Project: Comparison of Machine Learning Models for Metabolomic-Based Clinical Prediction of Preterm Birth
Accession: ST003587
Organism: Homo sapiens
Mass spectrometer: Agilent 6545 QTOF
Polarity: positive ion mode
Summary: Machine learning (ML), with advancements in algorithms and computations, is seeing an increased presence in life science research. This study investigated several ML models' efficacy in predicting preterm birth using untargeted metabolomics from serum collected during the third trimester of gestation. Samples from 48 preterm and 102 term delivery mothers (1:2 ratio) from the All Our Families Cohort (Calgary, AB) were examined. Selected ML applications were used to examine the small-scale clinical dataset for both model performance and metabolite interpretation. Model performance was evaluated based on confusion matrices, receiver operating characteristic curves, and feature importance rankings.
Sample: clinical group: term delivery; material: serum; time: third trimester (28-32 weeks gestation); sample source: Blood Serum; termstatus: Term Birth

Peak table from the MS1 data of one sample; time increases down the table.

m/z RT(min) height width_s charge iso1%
460.300 11.36 1.2e3 11 2 48
467.308 11.36 1.0e3 10 - -
391.186 11.36 1.0e3 5 - -
352.245 11.36 8.3e2 4 - -
341.265 11.36 6.8e2 5 - -
375.321 11.36 4.8e2 3 - -
555.360 11.37 8.7e2 10 - -
552.882 11.38 4.8e2 12 - -
467.809 11.40 5.6e2 10 - -
707.489 11.40 4.8e2 10 - -
361.176 11.42 1.8e3 8 1 23
295.188 11.45 7.8e2 3 - -
313.213 11.45 6.6e2 9 - -
100.112 11.46 9.8e2 146 - -
327.229 11.46 1.3e3 4 1 19
561.396 11.47 4.5e2 6 - -
605.421 11.47 4.4e2 3 - -
723.427 11.47 3.1e3 2 1 30
321.239 11.48 1.5e3 3 - -
325.213 11.49 6.3e2 5 - -
303.230 11.50 5.7e2 6 - -
517.370 11.50 4.5e2 6 - -
473.343 11.53 5.1e2 5 - -
233.190 11.53 6.1e2 4 - -
533.849 11.54 4.7e2 7 - -
533.347 11.57 6.8e2 14 - -
438.287 11.58 6.8e2 8 - -
512.502 11.62 1.7e3 6 1 33
80.940 11.64 4.4e2 16 - -
448.289 11.65 4.6e2 3 - -
511.334 11.66 6.8e2 12 - -
311.218 11.69 1.7e3 4 1 19
376.318 11.70 7.8e2 5 - -
489.321 11.75 5.1e2 13 - -
385.292 11.76 4.8e2 6 - -
341.265 11.77 1.2e3 4 - -
111.117 11.78 2.0e3 4 - -
199.169 11.78 2.8e3 3 1 13
332.279 11.78 1.2e3 5 - -
595.416 11.78 4.9e2 3 - -
377.189 11.78 4.5e2 3 - -
371.173 11.79 6.4e2 4 - -
305.245 11.83 5.6e2 12 - -
496.329 11.84 8.1e2 11 2 62
105.953 11.90 8.7e2 59 - -
335.150 11.92 8.3e2 4 - -
473.287 11.93 6.1e2 4 - -
566.621 11.94 5.1e2 41 - -
466.534 11.95 8.6e2 7 1 37
130.159 11.95 4.6e2 10 - -
311.255 11.98 1.7e3 10 1 18
355.281 12.00 1.1e3 8 - -
564.606 12.00 8.8e2 18 - -
375.305 12.00 6.2e2 6 - -
345.203 12.00 4.5e2 4 - -
352.320 12.01 9.6e2 4 - -
397.378 12.01 6.2e2 4 - -
374.302 12.01 3.3e3 5 - -
327.228 12.02 7.5e2 5 - -
540.534 12.03 2.7e3 6 1 29
489.354 12.03 8.7e2 3 - -
509.380 12.03 8.5e2 3 1 43
347.195 12.03 5.6e2 3 - -
370.187 12.03 5.1e2 3 - -
459.268 12.04 2.7e3 3 1 28
226.951 12.04 2.0e3 3 - -
460.362 12.04 1.5e3 4 1 31
90.976 12.04 1.0e3 3 - -
326.162 12.04 6.2e2 5 - -
432.331 12.04 6.0e2 2 - -
421.109 12.04 5.2e2 3 - -
527.256 12.04 4.9e2 2 - -
415.304 12.04 4.4e2 1 - -
158.964 12.05 1.1e3 5 - -
140.068 12.05 7.9e2 7 - -
485.111 12.06 2.0e3 3 1 37
508.187 12.06 4.6e2 4 - -
121.966 12.16 7.5e2 58 - -
124.087 12.17 1.1e3 28 - -
256.263 12.18 8.1e2 4 - -
80.940 12.18 4.4e2 10 - -
134.118 12.20 1.1e3 54 - -
385.166 12.20 1.4e3 4 1 31
373.210 12.20 7.9e2 4 - -
329.246 12.20 7.9e2 3 - -
333.276 12.21 8.1e2 4 - -
441.203 12.21 1.2e3 4 - -
356.351 12.21 5.3e2 7 - -
78.999 12.23 4.9e2 10 - -
314.268 12.24 1.8e3 4 1 21
352.177 12.25 1.6e3 5 1 25
311.149 12.25 8.3e2 6 - -
525.349 12.29 7.2e2 8 - -
103.955 12.29 2.0e3 58 - -
100.956 12.31 5.6e2 11 - -
75.945 12.33 6.7e2 15 - -
520.580 12.34 5.0e2 12 - -
305.247 12.36 1.3e3 4 - -
349.210 12.36 6.9e2 4 - -
429.153 12.36 5.5e2 4 - -
548.427 12.36 5.3e2 5 - -
111.020 12.37 6.2e2 152 - -
381.203 12.38 7.7e2 4 - -
98.961 12.39 1.3e3 14 - -
123.092 12.39 1.5e3 169 - -
508.580 12.39 5.4e2 9 - -
130.159 12.40 4.5e2 55 - -
116.972 12.41 1.3e3 14 - -
145.955 12.42 1.1e3 14 - -
139.987 12.42 7.5e2 14 - -
143.959 12.43 2.6e3 13 - -
282.278 12.43 5.1e2 8 - -
140.995 12.43 7.9e2 12 - -
637.304 12.44 7.0e2 4 - -
99.969 12.44 6.8e2 6 - -
186.981 12.44 1.5e3 14 - -
438.321 12.45 6.5e2 3 - -
414.326 12.45 5.6e2 134 - -
654.330 12.45 5.8e2 4 - -
356.314 12.45 5.1e2 5 - -
333.239 12.47 1.3e3 4 - -
568.564 12.47 6.5e2 7 - -
376.318 12.47 5.1e2 4 - -
727.273 12.48 2.5e3 2 1 28
140.068 12.48 1.2e3 5 - -
90.976 12.48 8.5e2 4 - -
437.192 12.48 7.0e2 5 - -
489.354 12.48 6.7e2 5 - -
341.158 12.48 6.6e2 6 - -
661.292 12.48 5.2e2 3 - -
513.353 12.48 4.9e2 2 - -
535.395 12.49 1.0e3 3 - -
463.338 12.49 9.3e2 4 - -
353.265 12.49 6.1e2 2 - -
557.378 12.49 5.2e2 1 - -
561.411 12.49 4.7e2 5 - -
266.172 12.49 4.5e2 4 - -
559.395 12.49 4.5e2 3 - -
405.154 12.49 9.1e2 7 - -
340.165 12.49 6.2e2 6 - -
303.153 12.49 5.3e2 6 - -
274.273 12.50 6.6e2 44 - -
509.379 12.50 9.9e2 3 - -
381.202 12.53 7.0e2 4 - -
453.346 12.54 6.2e2 3 - -
548.426 12.54 5.0e2 3 - -
143.959 12.59 2.2e3 19 - -
376.318 12.59 2.7e3 4 1 24
75.945 12.59 5.0e2 20 - -
100.956 12.59 4.4e2 12 - -
145.955 12.60 9.6e2 14 - -
399.393 12.60 8.6e2 4 - -
354.336 12.60 6.5e2 3 - -
118.967 12.60 4.8e2 17 - -
98.961 12.61 1.0e3 11 - -
186.981 12.61 1.6e3 16 - -
350.212 12.63 5.2e2 3 - -
284.909 12.63 4.5e2 15 - -
243.884 12.65 4.5e2 18 - -
139.987 12.69 6.6e2 18 - -
363.182 12.73 8.5e2 3 - -
424.281 12.79 4.5e2 4 - -
431.383 12.79 2.3e3 4 1 24
250.177 12.79 4.4e2 5 - -
180.138 12.87 4.5e2 125 - -
413.323 12.88 3.2e3 202 - -
469.387 12.88 8.7e2 3 - -
514.445 12.89 4.7e2 3 - -
492.373 12.89 4.7e2 3 - -
552.634 12.89 6.6e2 11 - -
431.383 12.93 1.8e3 3 1 18
582.206 12.94 6.1e2 2 - -
514.445 12.94 4.4e2 1 - -
250.177 12.95 8.9e2 5 - -
424.281 12.95 5.9e2 4 - -
491.369 12.96 1.9e3 3 1 26
158.964 12.96 1.9e3 5 - -
513.352 12.96 1.0e3 3 1 28
583.393 12.96 1.0e3 3 1 47
537.411 12.96 9.2e2 2 - -
294.938 12.96 7.0e2 8 - -
489.354 12.96 5.6e2 3 - -
559.394 12.96 5.5e2 2 - -
266.173 12.97 8.2e2 5 - -
515.369 12.97 7.5e2 3 - -
90.976 12.97 1.8e3 4 - -
476.295 12.97 4.9e2 3 - -
607.390 12.98 1.3e3 3 1 35
243.941 12.98 8.0e2 56 - -
586.502 12.98 5.0e2 5 - -
543.400 12.98 4.5e2 4 - -
140.068 12.99 1.0e3 5 - -
397.215 13.00 7.6e2 7 - -
395.219 13.02 1.8e3 7 1 23
430.912 13.03 5.9e2 113 - -
140.995 13.05 4.8e2 4 - -
116.972 13.06 7.8e2 4 - -
460.268 13.06 5.4e2 7 - -
184.986 13.06 2.1e3 5 - -
143.959 13.07 1.3e3 4 - -
